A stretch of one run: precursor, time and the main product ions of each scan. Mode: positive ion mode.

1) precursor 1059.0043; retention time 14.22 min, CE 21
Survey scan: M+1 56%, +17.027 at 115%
strong (>30%): 1059.004
weak (<5%): 114.128 118.884 185.142 272.934 593.237 891.729

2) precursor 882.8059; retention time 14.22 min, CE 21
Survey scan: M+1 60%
strong (>30%): 369.351
medium (5-30%): 147.116 154.934 159.996 161.133 262.819 291.153 394.433 674.086 685.458 791.271 882.805

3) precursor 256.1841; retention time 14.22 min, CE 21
strong (>30%): 256.184
weak (<5%): 125.107 194.009

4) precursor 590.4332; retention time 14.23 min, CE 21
strong (>30%): 102.128
medium (5-30%): 64.977 74.085 133.140 157.014 286.195 419.084

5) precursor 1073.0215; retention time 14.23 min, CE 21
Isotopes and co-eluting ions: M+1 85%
strong (>30%): 1073.019
medium (5-30%): 217.932 237.973 502.047 945.281

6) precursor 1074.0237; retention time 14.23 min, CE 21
strong (>30%): 1074.023
medium (5-30%): 144.869 217.842 269.884 320.908 346.253 530.658 708.895 798.810

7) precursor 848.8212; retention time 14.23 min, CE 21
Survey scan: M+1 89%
strong (>30%): 154.952 165.210 186.186 207.142

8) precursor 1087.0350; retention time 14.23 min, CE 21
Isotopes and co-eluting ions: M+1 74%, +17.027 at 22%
strong (>30%): 148.039 161.116 292.004 517.204 584.389 753.721

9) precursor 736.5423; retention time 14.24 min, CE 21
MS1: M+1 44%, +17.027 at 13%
strong (>30%): 736.542
medium (5-30%): 495.266 551.330 607.390 663.453
weak (<5%): 78.934 107.967 128.896 193.140 195.944 286.208 423.734 457.498

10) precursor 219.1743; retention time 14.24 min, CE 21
strong (>30%): 219.174
weak (<5%): 60.890 75.086 176.965 177.091

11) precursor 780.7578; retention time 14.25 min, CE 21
strong (>30%): 102.128 118.123 275.928 321.837 369.352 401.900 676.186 689.108 776.971
medium (5-30%): 637.841

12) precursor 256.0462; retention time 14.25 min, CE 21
strong (>30%): 194.009 256.046
medium (5-30%): 125.107

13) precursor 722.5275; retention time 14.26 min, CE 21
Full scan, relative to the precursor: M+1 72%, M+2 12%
strong (>30%): 722.527
medium (5-30%): 495.267 551.328 607.390 663.453
weak (<5%): 80.035 102.080 317.114 322.355 388.143 476.702 529.720 668.338

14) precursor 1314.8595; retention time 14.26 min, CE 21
strong (>30%): 221.084 355.070 1314.862
medium (5-30%): 223.064 225.043 239.095 281.051 299.062 300.061 341.018 355.095 356.070 357.069 359.028 369.123 371.101 429.089 430.092 431.088 503.108 1306.367
weak (<5%): 210.243 242.029 295.104 316.853 415.037 646.535 715.593

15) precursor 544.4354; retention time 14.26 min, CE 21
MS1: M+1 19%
strong (>30%): 73.924 158.964 171.986 227.083

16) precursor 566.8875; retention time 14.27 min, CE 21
strong (>30%): 158.964 281.295 282.279 283.283 299.307 310.310 311.313 328.340 430.914
medium (5-30%): 64.962 309.327 399.907

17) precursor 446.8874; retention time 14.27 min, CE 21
strong (>30%): 174.938 335.238 399.686 433.112

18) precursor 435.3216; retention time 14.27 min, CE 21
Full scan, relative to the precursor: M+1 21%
strong (>30%): 103.132 110.992 172.950 193.137 264.915 435.324

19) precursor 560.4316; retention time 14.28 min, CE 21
strong (>30%): 102.128 108.092 117.843 170.154 275.157 507.334

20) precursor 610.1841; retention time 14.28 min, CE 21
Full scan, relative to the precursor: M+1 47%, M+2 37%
strong (>30%): 355.070 610.183
medium (5-30%): 74.096 165.115 182.010 197.114 239.096 297.856 325.843 388.181 391.660 401.844

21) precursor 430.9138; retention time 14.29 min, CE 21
strong (>30%): 158.964
medium (5-30%): 60.081 64.977 430.914
weak (<5%): 51.960 262.747

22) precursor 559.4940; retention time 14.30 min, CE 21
strong (>30%): 92.079 92.124 332.710 475.400 517.445

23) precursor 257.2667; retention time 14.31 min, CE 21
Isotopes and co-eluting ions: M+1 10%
strong (>30%): 257.267
weak (<5%): 74.929 110.116 174.854 195.013 196.005

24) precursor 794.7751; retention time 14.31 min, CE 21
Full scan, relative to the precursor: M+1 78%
strong (>30%): 369.352
medium (5-30%): 132.138 132.998 266.047 266.961 301.723 765.751

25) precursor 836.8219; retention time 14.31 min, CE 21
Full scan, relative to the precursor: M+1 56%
strong (>30%): 156.138 193.798 216.054 232.777 275.869 329.256 481.976 490.378 523.998 644.167

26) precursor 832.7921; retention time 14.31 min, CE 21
strong (>30%): 355.070 369.351
medium (5-30%): 158.964 170.154 221.085 225.043 239.096 281.050 299.062 356.073 359.029 410.268 415.038 489.052

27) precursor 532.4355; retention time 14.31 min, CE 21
strong (>30%): 142.123
medium (5-30%): 180.849 286.004 422.910

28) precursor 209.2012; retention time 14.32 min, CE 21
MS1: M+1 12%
strong (>30%): 209.201
weak (<5%): 149.023 167.034

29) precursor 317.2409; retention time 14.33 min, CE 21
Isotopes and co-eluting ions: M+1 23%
strong (>30%): 102.128
medium (5-30%): 73.942 136.147 216.200

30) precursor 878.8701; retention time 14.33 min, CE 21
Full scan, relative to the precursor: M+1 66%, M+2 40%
strong (>30%): 102.128 462.172 643.473 740.312 778.683
medium (5-30%): 177.109 196.172 356.345 450.686 582.625 773.395

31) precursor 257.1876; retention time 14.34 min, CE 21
strong (>30%): 257.188
weak (<5%): 132.927 170.861 195.013

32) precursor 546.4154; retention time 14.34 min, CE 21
strong (>30%): 62.982 121.145 153.913 156.139 170.093 192.081 287.868 345.394 362.834 495.227

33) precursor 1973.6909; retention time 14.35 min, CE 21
strong (>30%): 276.629 319.389 334.703 900.859 982.967 1439.329

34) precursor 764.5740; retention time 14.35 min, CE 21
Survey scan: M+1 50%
strong (>30%): 102.128 764.574

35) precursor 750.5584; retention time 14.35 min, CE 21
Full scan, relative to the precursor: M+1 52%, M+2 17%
strong (>30%): 88.112 750.558

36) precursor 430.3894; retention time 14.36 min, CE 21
strong (>30%): 158.964
medium (5-30%): 60.081 64.977 360.030 430.391
weak (<5%): 84.040 107.098 116.128 119.009 139.895 224.770 357.979

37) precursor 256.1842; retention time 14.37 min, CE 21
strong (>30%): 256.184
weak (<5%): 125.107 157.079 194.009

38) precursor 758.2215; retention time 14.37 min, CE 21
strong (>30%): 758.221
medium (5-30%): 221.084 239.095 281.051 299.062 341.019 355.070 359.027 415.037 429.088 503.106
weak (<5%): 80.948 113.974 149.045 184.073 220.939 231.795 239.175 549.118

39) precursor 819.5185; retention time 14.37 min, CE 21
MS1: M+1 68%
strong (>30%): 115.147 156.175 241.893 397.469 472.099 489.115

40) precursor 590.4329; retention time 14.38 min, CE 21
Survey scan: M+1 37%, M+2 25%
strong (>30%): 102.128 590.430
medium (5-30%): 69.053 118.017 121.142 141.991 197.991 284.917 344.742 459.903 512.314

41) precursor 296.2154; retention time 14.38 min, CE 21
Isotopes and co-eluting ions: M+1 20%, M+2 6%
strong (>30%): 207.186 296.216
medium (5-30%): 125.107
weak (<5%): 90.037

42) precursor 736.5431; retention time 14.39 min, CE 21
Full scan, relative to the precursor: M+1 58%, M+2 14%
strong (>30%): 736.542
medium (5-30%): 551.330 607.392 663.452
weak (<5%): 346.890 469.204 475.142 495.267 622.766

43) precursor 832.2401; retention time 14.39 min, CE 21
strong (>30%): 355.071 832.239
medium (5-30%): 170.154 178.876 221.085 281.051 299.063 359.030 412.377 415.036 429.088 560.870 572.147 581.233 651.816

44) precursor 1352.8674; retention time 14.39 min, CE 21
strong (>30%): 355.070 1352.871
medium (5-30%): 221.084 223.063 225.043 239.095 281.051 282.051 295.103 299.062 341.018 356.070 357.067 359.028 429.088 430.089 503.109
weak (<5%): 283.048 285.010 292.239 296.104 300.062 434.283 628.342 1158.627 1273.065 1345.359

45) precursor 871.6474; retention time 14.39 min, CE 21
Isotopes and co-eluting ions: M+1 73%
strong (>30%): 209.201
medium (5-30%): 145.952 267.023 653.148 655.750 720.098 723.575 777.473

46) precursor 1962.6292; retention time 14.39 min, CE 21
strong (>30%): 185.427 186.240 253.048 303.705 320.732 343.173 344.199 535.660 1020.441 1782.856

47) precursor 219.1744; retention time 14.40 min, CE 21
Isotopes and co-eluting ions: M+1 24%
strong (>30%): 219.174
weak (<5%): 80.109 169.165

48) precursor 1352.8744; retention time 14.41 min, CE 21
strong (>30%): 355.069 1352.871
medium (5-30%): 221.084 223.063 225.043 232.264 239.095 281.052 295.102 299.061 300.062 341.018 356.071 357.065 359.028 361.029 429.087 429.769 430.090 649.232 1344.856
weak (<5%): 436.990

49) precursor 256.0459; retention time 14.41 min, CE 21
strong (>30%): 194.009 256.046
medium (5-30%): 88.076 125.107

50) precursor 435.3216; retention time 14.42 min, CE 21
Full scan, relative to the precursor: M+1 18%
strong (>30%): 435.325
medium (5-30%): 91.892 151.130 236.289 321.703 330.390

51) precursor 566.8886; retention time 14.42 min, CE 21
strong (>30%): 158.964 283.283 299.307 300.309 309.327 310.331 311.314 328.340
medium (5-30%): 171.930 220.006 281.295 282.280 282.299

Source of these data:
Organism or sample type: Homo sapiens; human cytomegalovirus
MS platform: Thermo Orbitrap Exploris 240
Preparation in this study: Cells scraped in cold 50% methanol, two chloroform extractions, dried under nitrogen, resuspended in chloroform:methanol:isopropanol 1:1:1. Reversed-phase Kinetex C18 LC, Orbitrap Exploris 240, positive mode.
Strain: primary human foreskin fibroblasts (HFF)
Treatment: HCMV infection with vehicle (water)
Method: positive mode, reversed phase C18
Time: 72 hours post infection
Material: cultured primary fibroblast cells
Study: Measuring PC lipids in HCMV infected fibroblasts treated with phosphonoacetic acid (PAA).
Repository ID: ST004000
